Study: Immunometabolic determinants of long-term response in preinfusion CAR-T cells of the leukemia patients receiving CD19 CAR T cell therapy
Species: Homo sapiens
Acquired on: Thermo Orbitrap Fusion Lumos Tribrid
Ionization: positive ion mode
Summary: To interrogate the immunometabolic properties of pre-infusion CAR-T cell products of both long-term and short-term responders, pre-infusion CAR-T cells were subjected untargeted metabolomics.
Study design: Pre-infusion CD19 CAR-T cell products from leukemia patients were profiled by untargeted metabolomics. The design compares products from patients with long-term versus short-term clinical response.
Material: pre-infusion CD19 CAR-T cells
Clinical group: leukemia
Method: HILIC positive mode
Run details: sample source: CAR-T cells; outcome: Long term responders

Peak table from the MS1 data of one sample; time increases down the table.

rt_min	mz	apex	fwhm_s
0.65	93.021	9.5e5	20
0.65	138.091	9.0e5	5
0.65	139.988	8.7e5	46
0.65	211.993	3.2e5	47
0.65	230.175	2.7e5	47
0.65	148.087	1.7e5	18
0.65	108.056	1.1e5	7
0.65	285.170	9.6e4	7
0.65	334.186	9.2e4	23
0.66	141.983	3.4e5	46
0.67	161.082	2.9e5	6
0.70	254.024	1.5e5	45
0.70	340.285	1.3e5	13
0.70	127.075	1.0e5	7
0.70	126.972	9.6e4	7
0.70	163.098	8.9e5	5
0.70	149.082	4.1e5	11
0.70	137.082	3.5e5	6
0.70	153.114	2.8e5	4
0.70	179.093	2.5e5	8
0.70	181.109	1.5e5	11
0.70	135.066	1.0e5	12
0.71	122.071	7.9e5	2
0.71	145.097	4.2e5	2
0.71	126.103	4.0e5	2
0.71	76.039	3.6e5	3
0.71	119.082	3.6e5	3
0.71	217.120	1.8e5	7
0.71	184.108	1.5e5	9
0.71	84.064	1.4e5	4
0.71	128.118	1.3e5	12
0.71	311.186	1.2e5	10
0.72	167.986	3.7e5	45
0.72	154.123	1.8e5	48
0.72	139.095	1.0e5	28
0.73	134.096	1.1e5	47
0.73	228.124	1.0e5	11
0.74	211.997	1.5e5	9
0.75	113.107	8.6e5	5
0.75	112.087	6.3e5	7
0.75	151.098	4.6e5	7
0.75	169.966	1.4e5	45
0.75	154.044	1.2e5	47
0.75	120.081	1.1e5	27
0.75	244.119	1.1e5	9
0.75	341.196	9.4e4	28
0.76	138.091	9.0e5	12
0.76	228.020	3.0e5	47
0.76	168.982	2.2e5	47
0.76	177.139	2.1e5	59
0.76	397.963	1.8e5	34
0.76	197.128	1.5e5	49
0.76	234.149	1.4e5	44
0.76	122.081	1.2e5	34
0.76	290.105	1.1e5	31
0.76	207.159	1.1e5	45
0.76	148.112	1.0e5	40
0.76	364.233	9.7e4	28
0.77	247.094	8.1e5	12
0.77	82.065	1.1e5	12
0.77	75.093	1.0e5	22
0.77	346.222	9.5e4	3
0.78	121.076	1.4e5	9
0.78	241.119	1.2e5	22
0.79	163.098	6.8e5	4
0.79	492.324	6.3e5	3
0.79	419.235	3.4e5	3
0.79	363.172	2.3e5	3
0.79	548.386	2.0e5	2
0.79	162.103	1.6e5	14
0.79	188.093	1.4e5	5
0.79	216.124	1.4e5	16
0.79	189.114	1.3e5	16
0.79	257.127	1.2e5	12
0.79	230.139	1.2e5	25
0.79	286.165	9.9e4	36
0.79	242.212	9.6e4	6
0.81	630.494	9.3e5	4
0.81	694.399	4.8e5	3
0.81	679.363	3.4e5	3
0.81	736.543	1.4e5	5
0.81	503.108	1.3e5	5
0.81	613.467	1.3e5	3
0.82	684.203	4.7e5	5
0.82	670.468	3.5e5	7
0.82	565.248	2.4e5	2
0.82	599.452	1.5e5	3
0.83	140.082	8.0e5	2
0.83	581.243	8.0e5	5
0.83	695.358	7.8e5	5
0.83	70.811	6.3e5	4
0.83	425.378	3.9e5	5
0.83	72.703	3.7e5	3
0.83	460.415	3.6e5	4
0.83	70.813	3.5e5	4
0.83	702.213	2.7e5	4
0.83	653.441	2.2e5	6
0.83	70.923	2.0e5	4
0.83	72.704	1.8e5	4
0.83	519.139	1.2e5	6
0.83	698.498	1.1e5	6
0.83	70.924	9.8e4	3
0.84	149.023	8.9e5	5
0.84	355.070	4.7e5	5
0.84	628.195	4.2e5	4
0.84	175.015	3.8e5	4
0.84	455.329	2.7e5	4
0.84	411.180	2.0e5	3
0.84	398.204	1.8e5	3
0.84	248.059	1.5e5	5
0.84	517.344	1.3e5	4
0.84	446.121	1.1e5	2
0.85	371.101	7.4e5	4
0.85	263.128	4.9e5	4
0.85	589.327	4.8e5	4
0.85	790.531	4.4e5	4
0.85	420.332	3.1e5	4
0.85	554.176	2.9e5	4
0.85	604.363	2.4e5	4
0.85	171.138	1.9e5	3
0.85	756.395	1.2e5	3
0.85	344.228	1.0e5	32
0.86	776.515	8.4e5	3
0.86	573.400	3.5e5	3
0.86	279.159	3.0e5	7
0.86	223.064	2.6e5	4
0.86	696.361	2.6e5	5
0.86	464.292	2.6e5	2
0.86	541.374	2.4e5	3
0.86	340.357	2.4e5	3
0.86	680.480	2.1e5	8
0.86	657.341	2.1e5	4
0.86	429.089	1.4e5	4
0.86	558.400	1.4e5	2
0.86	299.062	1.3e5	4
0.86	443.389	1.3e5	3
0.86	297.082	1.2e5	3
0.86	234.185	9.9e4	2
0.86	663.454	1.0e6	6
0.86	559.384	8.2e5	3
0.86	762.499	6.2e5	3
0.86	635.490	5.8e5	3
0.86	606.468	5.8e5	3
0.86	664.510	3.9e5	3
0.86	693.531	3.5e5	3
0.86	646.380	2.8e5	2
0.86	722.551	2.5e5	3
0.86	581.366	2.3e5	2
0.86	271.154	1.7e5	10
0.86	196.126	1.4e5	46
0.86	659.288	1.1e5	4
0.87	472.340	1.0e6	2
0.87	429.248	7.3e5	3
0.87	690.457	6.9e5	3
0.87	299.162	6.8e5	2
0.87	525.180	6.2e5	3
0.87	98.984	5.8e5	3
0.87	446.275	5.6e5	3
0.87	577.447	5.4e5	3
0.87	545.368	5.2e5	3
0.87	632.364	5.1e5	3
0.87	674.463	5.1e5	3
0.87	327.078	4.7e5	3
0.87	548.426	4.4e5	3
0.87	383.331	3.8e5	10
0.87	683.347	3.6e5	4
0.87	519.405	3.2e5	2
0.87	359.279	3.1e5	3
0.87	531.408	3.0e5	5
0.87	457.304	2.9e5	3
0.87	267.123	2.6e5	2
0.87	617.437	2.4e5	2
0.87	473.311	1.9e5	3
0.87	323.185	1.8e5	5
0.87	377.188	1.2e5	4
0.88	163.098	8.9e5	5
0.88	706.452	4.1e5	4
0.88	386.209	3.5e5	4
0.88	618.348	3.2e5	3
0.88	542.207	3.1e5	4
0.88	101.034	2.9e5	6
0.88	317.151	2.2e5	3
0.88	577.519	2.2e5	6
0.88	339.289	2.0e5	6
0.88	578.523	1.9e5	3
0.88	237.185	1.8e5	7
0.88	362.217	1.6e5	5
0.88	270.279	1.5e5	4
0.88	221.117	1.5e5	6
0.88	671.471	1.4e5	6
0.88	295.227	1.4e5	6
0.88	223.133	1.3e5	6
0.88	207.138	1.2e5	4
0.88	320.207	1.0e5	16
0.89	110.071	1.0e6	8
0.89	369.352	9.3e5	4
0.89	369.182	8.0e5	3
0.89	385.347	5.0e5	5
0.89	345.263	4.3e5	3
0.89	366.373	3.6e5	4
0.89	303.305	3.4e5	3
0.89	547.399	3.0e5	3
0.89	313.120	2.9e5	3
0.89	289.145	1.9e5	5
0.89	195.102	1.6e5	6
0.90	694.520	1.0e6	3
0.90	401.217	9.5e5	3
0.90	209.154	9.5e5	3
0.90	723.542	7.1e5	2
0.90	752.562	5.5e5	2
0.90	198.185	4.9e5	4
0.90	191.143	4.5e5	3
0.90	208.170	4.3e5	3
0.90	259.169	3.3e5	6
0.90	173.132	3.2e5	4
0.90	782.085	3.0e5	3
0.90	140.107	2.6e5	3
0.90	312.326	2.4e5	5
0.90	163.148	2.2e5	8
0.90	303.232	1.8e5	3
0.90	255.195	1.8e5	5
0.90	209.117	1.8e5	10
0.90	200.201	1.7e5	7
0.90	284.295	1.7e5	4
0.90	253.180	1.5e5	5
0.90	169.122	1.2e5	6
0.91	244.191	1.0e6	4
0.91	549.416	8.2e5	3
0.91	178.283	7.2e5	4
0.91	394.352	6.7e5	5
0.91	350.326	5.0e5	2
0.91	376.259	3.9e5	3
0.91	380.352	3.5e5	4
0.91	333.300	3.3e5	2
0.91	269.165	3.2e5	5
0.91	195.138	3.1e5	10
0.91	355.320	3.1e5	3
0.91	518.493	3.1e5	5
0.91	282.279	3.0e5	7
0.91	181.122	2.1e5	11
0.91	225.148	2.1e5	9
0.91	181.159	1.9e5	3
0.91	241.143	1.7e5	9
0.91	295.190	1.6e5	7
0.91	255.159	1.6e5	7
0.91	227.164	1.4e5	3
0.92	395.363	9.7e5	3
0.92	212.201	6.7e5	5
0.92	122.071	6.0e5	8
0.92	520.395	5.6e5	3
0.92	410.374	5.0e5	2
0.92	528.275	4.8e5	3
0.92	149.082	3.8e5	10
0.92	377.326	3.6e5	3
0.92	736.447	3.0e5	3
0.92	509.280	2.3e5	5
0.92	227.128	2.0e5	4
0.92	150.103	1.8e5	5
0.92	308.279	1.8e5	3
0.92	204.124	1.7e5	7
0.92	425.410	1.6e5	3
0.92	469.390	1.6e5	4
0.92	165.077	1.4e5	4
0.92	189.114	1.0e5	7
0.93	307.300	5.3e5	3
0.93	376.342	4.7e5	3
0.93	317.284	3.3e5	6
0.93	366.321	3.1e5	3
0.93	722.432	3.0e5	2
0.93	307.264	2.8e5	6
0.93	400.306	2.3e5	6
0.93	380.334	1.8e5	5
0.93	408.369	1.5e5	3
0.93	309.316	1.2e5	3
0.94	257.057	8.7e5	6
0.94	326.305	6.7e5	5
0.94	438.379	6.6e5	4
0.94	536.343	6.1e5	3
0.94	274.084	5.5e5	5
0.94	211.169	5.3e5	6
0.94	383.316	3.7e5	5
0.94	256.227	3.6e5	6
0.94	417.337	3.3e5	5
0.94	210.185	2.9e5	5
0.94	192.138	2.3e5	3
0.94	214.111	2.2e5	5
0.94	159.080	2.0e5	4
0.94	334.186	1.4e5	3
0.95	140.082	9.9e5	9
0.95	628.184	6.5e5	4
0.95	193.159	4.6e5	6
0.95	348.311	4.5e5	4
0.95	439.192	4.4e5	4
0.95	424.363	3.5e5	4
0.95	283.167	3.3e5	3
0.95	318.191	3.2e5	8
0.95	212.106	3.0e5	5
0.95	76.039	2.7e5	6
0.95	96.056	2.6e5	7
0.95	364.357	2.5e5	4
0.95	406.176	2.0e5	3
0.95	138.066	1.8e5	7
0.96	95.085	9.2e5	9
0.96	296.258	9.1e5	3
0.96	420.332	8.4e5	3
0.96	281.248	8.4e5	3
0.96	253.253	7.8e5	3
0.96	500.244	5.9e5	5
0.96	376.306	5.8e5	3
0.96	410.348	5.5e5	3
0.96	109.101	5.4e5	10
0.96	301.289	4.3e5	5
0.96	81.070	4.1e5	8
0.96	161.082	3.7e5	7
0.96	175.148	3.5e5	7
0.96	496.421	3.0e5	4
0.96	135.117	2.9e5	7
0.96	444.332	2.7e5	3
0.96	396.347	2.6e5	10
0.96	133.101	2.4e5	8
0.96	179.093	2.3e5	7
0.96	177.113	2.3e5	8
0.96	254.248	2.2e5	6
0.96	225.185	2.2e5	4
0.96	191.179	2.1e5	4
0.96	239.237	2.1e5	3
0.96	452.394	1.8e5	3
0.96	240.232	1.7e5	6
0.96	125.083	1.1e5	2
0.97	482.405	9.5e5	3
0.97	395.277	8.5e5	5
0.97	396.332	7.5e5	3
0.97	382.316	6.2e5	3
0.97	353.269	5.9e5	4
0.97	263.237	5.6e5	2
0.97	468.389	5.1e5	3
0.97	266.212	4.9e5	3
0.97	225.196	4.2e5	5
0.97	274.165	3.9e5	4
0.97	398.341	3.8e5	5
0.97	279.232	3.5e5	5
0.97	258.206	2.8e5	7
0.97	399.325	2.8e5	5
0.97	301.201	2.6e5	3
0.97	200.164	2.5e5	7
0.97	227.093	2.5e5	5
0.97	294.243	2.5e5	4
0.97	367.304	2.4e5	5
0.97	151.112	1.9e5	8
0.97	270.243	1.6e5	5
0.97	149.133	1.5e5	6
0.98	202.108	9.3e5	5
0.98	384.311	7.6e5	4
0.98	464.358	6.6e5	2
0.98	80.049	6.6e5	60
0.98	505.301	2.7e5	2
0.98	167.986	2.3e5	10
0.98	79.042	2.2e5	8
0.98	159.117	1.8e5	9
0.98	179.143	1.8e5	3
0.98	272.149	1.8e5	3
0.98	316.175	1.8e5	4
0.98	349.274	1.7e5	2
0.98	197.154	1.6e5	3
0.99	126.103	1.0e6	3
0.99	112.087	9.9e5	3
0.99	207.017	9.4e5	10
0.99	133.065	7.8e5	4
0.99	151.098	7.4e5	2
0.99	362.290	7.3e5	3
0.99	87.092	7.2e5	3
0.99	117.070	6.5e5	3
0.99	454.374	6.0e5	4
0.99	165.991	5.5e5	4
0.99	153.114	5.3e5	3
0.99	103.802	5.1e5	4
0.99	103.054	5.0e5	4
0.99	104.062	4.4e5	4
0.99	106.065	4.4e5	4
0.99	263.128	4.1e5	4
0.99	115.054	4.0e5	4
0.99	192.124	3.6e5	7
0.99	132.081	3.6e5	4
0.99	103.804	3.0e5	4
0.99	277.107	2.4e5	2
0.99	190.109	2.3e5	11
0.99	180.102	2.1e5	10
0.99	364.285	1.9e5	3
0.99	125.096	1.6e5	10
0.99	226.108	1.6e5	6
1.00	103.075	9.8e5	3
1.00	369.264	9.7e5	3
1.00	366.300	9.4e5	6
1.00	446.253	9.1e5	3
1.00	280.264	8.5e5	2
1.00	514.280	8.0e5	3
1.00	453.167	7.5e5	2
1.00	426.342	7.3e5	2
1.00	512.415	5.5e5	4
1.00	351.289	3.8e5	3
